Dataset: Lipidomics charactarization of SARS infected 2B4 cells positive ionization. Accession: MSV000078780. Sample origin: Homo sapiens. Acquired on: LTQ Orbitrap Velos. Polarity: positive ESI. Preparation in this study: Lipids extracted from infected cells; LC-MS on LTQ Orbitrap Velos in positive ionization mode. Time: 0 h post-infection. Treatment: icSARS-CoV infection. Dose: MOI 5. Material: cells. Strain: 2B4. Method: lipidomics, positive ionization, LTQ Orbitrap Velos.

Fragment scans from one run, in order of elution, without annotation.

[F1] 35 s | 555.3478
546.8904,100 537.3110,66 538.2702,25 511.2447,8 519.2846,7 539.0538,5 520.2041,5 533.0024,4
495.3679,4 493.3553,4

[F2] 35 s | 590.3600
133.0849,100 247.2033,65 165.0891,46 403.7625,41 340.1849,39 346.2350,39 194.0193,35 296.2507,35
553.4850,34 153.0882,33

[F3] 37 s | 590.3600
573.3589,100 572.3013,89 555.2985,33 581.1272,18 581.9910,13 427.3247,12 546.4109,12 530.3085,10
554.1556,9 441.3400,8

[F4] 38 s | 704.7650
687.3715,100 686.4136,88 693.1443,30 660.4640,28 695.6864,25 669.4725,18 645.3659,17 684.3599,16
184.0620,15 661.3028,15

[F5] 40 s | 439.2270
421.2284,100 422.2079,30 352.0479,26 430.4657,18 338.0743,15 403.0696,14 395.1922,13 420.2412,13
379.1933,12 429.5077,8

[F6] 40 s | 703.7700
184.0719,100 133.0851,7 638.3862,5 363.1854,5 667.6665,5 272.9491,4 265.9194,4

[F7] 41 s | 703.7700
685.4334,100 686.3807,84 695.0139,55 184.0198,47 668.5795,27 687.3012,24 660.3797,19 518.3491,17
519.3491,15 643.4296,14

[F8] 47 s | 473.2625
455.2781,100 456.2508,37 431.0656,24 464.9643,23 413.1732,21 464.1035,19 429.2513,18 417.2440,17
437.1873,14 416.2570,13

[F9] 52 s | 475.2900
419.1995,100 416.2182,33 457.1348,27 458.2361,12 363.1778,10 415.1856,10 466.0508,8 431.1700,7
466.8163,6 453.1339,4

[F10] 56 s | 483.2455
465.1612,100 415.2020,69 466.1693,41 227.1505,20 474.5011,16 423.1848,10 447.1064,8 439.1854,6
397.1091,6 171.1627,6

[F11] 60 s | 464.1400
404.9376,100 123.0541,31 445.9992,29 324.9551,21 220.0639,18 265.9009,17 264.2296,17 147.1173,17
217.1660,16 172.8798,15

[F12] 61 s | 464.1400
447.1054,100 446.2259,97 419.9962,18 429.3323,10 441.9460,9 339.2981,9 448.1648,7 404.1948,7
440.3690,7 384.4034,7

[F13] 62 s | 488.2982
415.1876,100 470.2559,70 471.2420,67 479.8596,29 488.2938,23 453.2254,20 452.3608,18 444.1920,16
429.1853,15 445.1906,15

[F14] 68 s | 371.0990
285.0077,100 355.0663,36 268.2603,14 111.0435,11 266.9956,10 129.0535,8 268.9758,7 133.0850,6
91.0572,6 101.0594,5

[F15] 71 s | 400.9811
383.2267,100 300.1640,37 382.4683,32 384.2200,24 386.0170,22 301.2179,20 329.1797,16 283.2850,15
299.1706,14 327.0124,14

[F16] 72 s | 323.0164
323.0159,100 304.0219,13 305.0255,5 295.0215,4 251.0323,3 98.9838,2 175.0004,1 305.1709,1

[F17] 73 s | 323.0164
305.1323,100 306.0129,22 304.2131,16 287.3187,12 267.2798,10 281.1435,9 213.0204,9 295.2642,9
277.1531,8 210.9892,8

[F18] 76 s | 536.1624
299.0598,100 281.0493,63 149.0439,46 415.0334,36 344.9738,25 359.0257,15 167.0543,14 221.0829,10
223.0622,10 520.9148,9

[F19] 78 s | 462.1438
445.1223,100 444.0742,32 417.2289,7 426.5122,5 452.7594,5

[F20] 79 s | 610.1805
355.0671,100 285.0075,35 221.0827,26 299.0594,22 149.0436,14 281.0492,14 239.0931,11 400.9812,9
415.0336,8 344.9740,6

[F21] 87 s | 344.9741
327.1244,100 326.1137,18 233.0645,12 329.0338,12 328.1915,11 317.0789,6 313.2428,5 315.0928,4

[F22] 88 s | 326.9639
326.9614,100 98.9837,59 233.0345,11 308.0594,5 174.9910,5 153.0688,5 251.0453,5 285.0064,3
120.0471,2

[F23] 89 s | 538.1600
301.0567,100 299.0597,86 149.0437,75 283.0468,67 417.0312,52 281.0489,47 521.9149,40 300.0602,39
346.9726,33 522.9130,30

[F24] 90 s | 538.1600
521.1179,100 505.1337,30 520.1208,27 283.0325,9 281.0031,8 282.0277,5

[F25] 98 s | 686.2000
431.0857,100 429.0464,52 674.4194,34 668.4348,30 430.0901,27 669.3226,23 357.0701,15 355.0419,12
642.2964,12 341.0186,11

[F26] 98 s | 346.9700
108.0436,100 329.0487,17 269.9764,14 254.0433,11 311.0390,10 109.0469,7 239.0797,5

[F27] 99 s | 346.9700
329.1178,100 329.9981,21 108.0013,17 319.2362,7 303.1982,7 239.0574,5 291.1974,5 315.1429,5
287.1540,5 301.1049,4

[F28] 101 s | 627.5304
341.2693,100 615.6978,40 610.2275,33 609.3511,28 616.5606,11 269.2131,11 442.3550,9 617.8842,8
618.8763,8 592.3404,7

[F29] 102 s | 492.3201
474.2648,100 475.2745,91 483.0835,42 483.9833,41 439.2556,20 448.1830,12 434.1672,11 444.4432,11
476.2723,10 479.9651,9

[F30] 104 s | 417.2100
399.2146,100 119.0948,58 120.0659,37 401.0159,32 400.1575,30 373.1149,17 408.1967,16 297.2521,13
121.0980,10 357.0769,10

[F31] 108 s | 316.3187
316.3231,100 298.1131,55 299.0943,45 288.1760,13 280.3125,12 270.2353,12 272.1384,11 281.0208,9
211.1879,7 286.0006,7

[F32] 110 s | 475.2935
419.2006,100 416.2247,23 457.1389,17 363.1434,9 458.1096,6 415.1674,5

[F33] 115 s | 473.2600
455.1873,100 413.2020,43 456.1098,41 431.1463,28 463.7818,24 429.2392,19 417.2477,17 416.4078,17
375.2105,13 465.0111,13

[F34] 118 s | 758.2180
184.0719,100 299.0594,51 359.0257,43 281.0494,39 149.0437,30 341.0140,17 355.0659,17 221.0818,17
415.0333,16 225.0414,16

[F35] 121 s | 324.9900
165.0867,100 313.0025,97 269.1278,94 297.0085,92 252.0354,88 296.0259,83 255.1542,63 307.1496,59
151.0711,45 308.1663,33

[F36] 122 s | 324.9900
307.2298,100 308.1621,22 306.1963,17 269.1537,16 255.0347,14 211.0743,12 290.2656,12 279.1454,12
281.1255,10 282.8386,10

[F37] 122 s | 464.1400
404.9374,100 445.9994,50 461.4279,28 399.3563,25 357.7066,24 268.3105,23 200.0689,22 293.9984,21
355.8762,20 95.8980,18

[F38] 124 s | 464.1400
446.2021,100 447.1378,91 455.2057,15 442.1624,11 445.5113,10 404.1777,10 402.4129,7 428.1339,7
407.1470,6 429.4202,5

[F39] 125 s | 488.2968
415.1941,100 470.2764,65 471.3475,58 444.2353,22 479.4918,19 119.1598,9 295.1919,8 472.1869,8
428.2654,8 426.3021,7

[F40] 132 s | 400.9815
383.1857,100 300.2072,36 384.1163,26 385.9838,21 382.3766,21 299.1182,16 301.2381,14 329.0979,11
283.2597,10 373.4255,8

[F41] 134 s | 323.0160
305.2446,100 304.2317,27 306.1898,20 279.1645,14 267.0625,12 295.2097,10 218.1667,9 288.0005,9
241.1911,8 210.8945,8

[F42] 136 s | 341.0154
323.1037,100 322.2404,20 324.9953,14 285.3135,11 325.9523,9 324.0887,9 281.0754,7 313.2012,6
305.2192,5 297.1140,5

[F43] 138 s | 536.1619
299.0596,100 281.0493,64 149.0438,45 415.0333,32 344.9743,24 359.0251,15 167.0542,13 221.0825,11
520.9163,11 223.0618,9

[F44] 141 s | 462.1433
445.0888,100 444.1752,29 453.0598,8 418.0987,6 453.7732,5

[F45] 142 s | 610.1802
355.0669,100 285.0074,36 221.0829,28 299.0593,23 239.0925,15 281.0501,13 149.0440,13 400.9820,8
415.0308,7 418.9950,6

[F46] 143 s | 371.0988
285.0080,100 355.0670,34 91.0566,10 133.0852,6 102.0904,5 124.0575,5 328.0812,5 170.9424,5
354.0688,4 215.0095,4

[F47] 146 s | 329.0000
252.9618,100 250.9639,49 311.1954,45 174.9768,10 312.1958,7 310.2196,6 176.9900,5

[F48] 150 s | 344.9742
327.0973,100 328.2611,10 326.1624,10 328.9771,10 233.0956,9

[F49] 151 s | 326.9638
326.9613,100 98.9836,54 233.0348,9 174.9907,6 153.0688,5 308.0604,4 285.0085,4 251.0446,4
229.0995,3

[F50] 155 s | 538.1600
301.0564,100 299.0593,91 283.0463,67 149.0436,64 417.0317,62 281.0486,58 521.9127,51 522.9124,45
300.0601,39 346.9714,33

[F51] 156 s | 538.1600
521.1294,100 520.1946,34 505.1030,32 283.0089,8 281.0356,7 521.9698,5 519.2538,5 433.1983,4

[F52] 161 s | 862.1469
845.0070,100 827.1312,86 843.7378,35 845.6943,14 809.1540,12 818.1622,9 677.4505,8 820.4226,8
775.6381,7 769.1482,7

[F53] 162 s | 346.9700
329.0183,100 311.2281,11 108.1037,10 287.1681,10 330.1028,8 303.0131,8 239.1788,7

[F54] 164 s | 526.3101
508.3162,100 509.2700,26 341.3416,19 385.2923,15 517.7798,11 517.1627,10 482.2019,7 421.3118,7
507.4078,6

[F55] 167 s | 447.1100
431.0831,100 429.1816,52 430.0966,15 428.2516,9 403.2973,5 343.0020,4

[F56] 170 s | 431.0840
413.0688,100 320.9051,55 318.9044,29 343.0014,20 414.0404,7 208.9052,5 341.0067,4

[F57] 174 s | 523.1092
505.1320,100 504.2791,15 506.1506,14 479.1978,8 514.3220,6 184.0305,6

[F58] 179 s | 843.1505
412.0419,100 411.0579,72 808.1136,33

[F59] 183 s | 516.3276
499.2289,100 498.3012,79 472.1883,27 507.4847,25 481.1912,24 460.3372,15 473.2281,14 457.2244,9
454.3068,7 463.0741,7

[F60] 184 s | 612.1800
357.0642,100 355.0662,65 356.0681,40 285.0072,30 221.0823,28 287.0046,28 149.0435,23 239.0921,19
301.0552,17 299.0592,16

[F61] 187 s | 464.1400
404.9363,100 445.9987,45 401.1189,18 337.0682,18 112.1003,18 123.0542,17 352.7587,16 278.2069,16
172.7918,16 456.7174,16

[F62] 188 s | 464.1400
446.2066,100 447.2531,94 420.2311,19 455.7566,16 445.5435,11 404.1702,11 422.1361,9 429.2852,8
458.5128,7 454.9440,7

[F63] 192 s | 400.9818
383.2630,100 386.0091,28 300.2254,28 382.2900,13 384.2711,13 283.1843,13 201.0932,11 299.1619,9
391.9166,9 385.1837,9

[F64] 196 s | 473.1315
413.0787,100 431.0733,99 455.1676,70 456.2290,29 463.9412,19 429.2055,19 464.7697,17 417.3474,15
437.2258,13 375.2388,8

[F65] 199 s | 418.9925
363.1509,100 401.1837,88 275.1696,16 402.2343,15 265.3218,15 410.4749,13 375.0498,11 127.1482,11
403.0829,10 359.1220,7

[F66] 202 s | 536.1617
299.0595,100 281.0491,69 149.0437,43 415.0331,35 344.9736,25 359.0257,15 167.0542,13 221.0825,11
223.0620,9 341.0154,9

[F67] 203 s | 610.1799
285.0074,100 355.0669,76 221.0825,44 299.0594,42 149.0437,33 281.0490,26 239.0930,24 400.9811,22
344.9732,16 91.0568,14

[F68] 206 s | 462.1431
445.0792,100 444.1070,21

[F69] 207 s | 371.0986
285.0074,100 355.0669,37 91.0568,14 371.0958,14 129.0538,10 111.0433,9 266.9964,7 299.0594,6
268.9768,5 268.2611,5

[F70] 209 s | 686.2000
431.0726,100 429.1306,49 430.0804,36 355.0716,16 357.0953,15 342.9886,12 341.0227,11 669.3537,9
668.3982,9 342.0686,6

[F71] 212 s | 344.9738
327.0940,100 328.9503,20 326.2891,17 328.2515,8 309.2565,4

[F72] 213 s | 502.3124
485.2422,100 484.1681,45 361.2296,40 415.1936,15 492.9030,15 493.8622,13 281.0974,10 458.0614,9
467.4621,8 485.9506,5

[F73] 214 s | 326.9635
326.9621,100 98.9836,23 308.0598,4 233.0346,4 285.0076,4 153.0688,2 174.9909,2 251.0441,2
268.9760,2 309.0628,1

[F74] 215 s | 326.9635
250.9754,100 309.1395,23 175.0448,8 308.1165,7 132.9724,5 297.0485,4

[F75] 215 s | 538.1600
301.0566,100 299.0594,86 149.0437,72 417.0313,65 283.0463,60 281.0490,58 300.0603,38 346.9715,32
521.9135,30 282.0493,28

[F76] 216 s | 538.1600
521.1702,100 505.1201,34 520.3942,13 283.0181,11 281.0298,8

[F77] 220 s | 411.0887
393.2767,100 369.1384,68 274.8484,47 394.2288,36 402.2898,34 392.2053,15 354.9600,14 375.0401,12
349.1864,12 383.3383,12

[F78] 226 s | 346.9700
108.0436,100 329.0488,56 269.9755,22 311.0393,16 239.0774,10 128.9523,9 109.0467,8 271.9487,7
117.0012,6 268.1231,6

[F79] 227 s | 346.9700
329.0807,100 330.1475,11 328.1618,10 287.2153,8 108.0161,8 303.1203,6 338.2838,5 311.3636,4
239.0826,4

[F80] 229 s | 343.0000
326.9847,100 325.9847,86 91.0568,51 325.2177,36 240.2303,29 326.9531,26 128.9536,20 172.9218,20
325.0927,19 313.0006,19

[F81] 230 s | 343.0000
326.9702,100 325.1489,72 240.1614,37 243.1372,27 326.1139,19 313.0026,18 324.0793,13 297.2206,7
299.1168,5 283.2112,5

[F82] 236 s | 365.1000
347.0510,100 329.0097,42 184.9760,23 203.0581,20 348.0477,19 319.2005,8 305.1545,8 309.1102,5
330.0923,5 342.9624,5

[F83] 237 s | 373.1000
357.0654,100 355.1325,19 356.1870,12 187.1014,7 313.0931,5

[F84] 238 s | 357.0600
287.0045,100 357.0635,83 285.0079,24 108.0436,16 91.0568,15 286.0068,13 270.9736,7 268.9941,6
189.0477,6 128.9526,6

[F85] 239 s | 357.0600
339.2191,100 245.2943,35 269.0747,34 320.9562,26 340.1762,23 327.0709,20 257.2202,17 347.8740,17
297.0509,16 348.7514,16

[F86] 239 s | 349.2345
331.0251,100 313.0186,68 271.9570,47 293.8684,36 156.9458,28 199.1789,27 279.1902,26 160.1484,25
194.9655,23 160.0157,18

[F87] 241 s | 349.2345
331.0695,100 340.3110,27 247.1358,16 233.0610,14 332.0602,12 321.9634,11 303.1857,7 341.1872,7
289.1619,6 313.0880,6

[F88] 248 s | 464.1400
404.9375,100 136.0693,18 205.1478,17 194.1823,17 242.2934,15 309.8004,14

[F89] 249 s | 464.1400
447.0869,100 446.1462,73 453.0313,9 327.7254,7 404.2413,7 420.2729,6 455.2036,6 455.8386,6
427.8555,6 458.9946,5

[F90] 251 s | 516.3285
499.2741,100 379.8794,86 498.2465,85 431.0028,61 481.1762,50 472.3654,28 507.2115,25 508.1550,17
459.3419,13 500.3516,9

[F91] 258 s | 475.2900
419.1970,100 458.2140,21 457.2128,19 445.1854,11 363.2366,10 416.1735,10 466.0978,6 415.3595,6

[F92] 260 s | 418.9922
401.1748,100 363.1707,42 389.1515,29 275.0491,24 400.4747,17 403.0270,12 402.1442,12 293.1569,11
127.1220,10 383.3055,9

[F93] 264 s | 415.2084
119.0085,100 295.0764,28 397.1375,10 277.0705,9 126.9551,8 132.9803,7 279.0656,6

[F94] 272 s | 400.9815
383.1661,100 371.1290,65 300.1536,39 341.1512,35 385.9213,34 384.2157,31 355.2253,28 301.2384,22
382.3630,17 299.1887,14

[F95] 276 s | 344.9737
327.1565,100 328.1898,34 329.0556,19 299.2014,5

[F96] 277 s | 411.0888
394.0787,100 327.0758,50 366.0840,30 133.0640,17 383.0594,13 174.0183,11 384.0476,9 321.0532,8
303.0400,8 381.3186,7

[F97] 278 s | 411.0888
393.1867,100 274.8412,46 369.1909,45 394.0635,33 403.0485,12 381.2471,11 375.0081,11 365.2924,9
401.8923,8 265.1527,8

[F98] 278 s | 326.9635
326.9619,100 133.0850,22 98.9836,21 174.9913,5 310.1531,3 177.1106,3 221.1009,3 311.9389,2
308.0597,2 233.0347,2

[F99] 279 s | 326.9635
250.9580,100 309.1571,68 133.0416,44 177.0768,27 221.0995,22 89.0554,13 310.1944,12 239.2079,11
175.0099,11 283.0745,10

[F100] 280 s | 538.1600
301.0567,100 299.0595,84 149.0437,68 283.0464,62 417.0316,58 281.0490,54 300.0598,39 346.9716,32
282.0500,21 151.0405,19
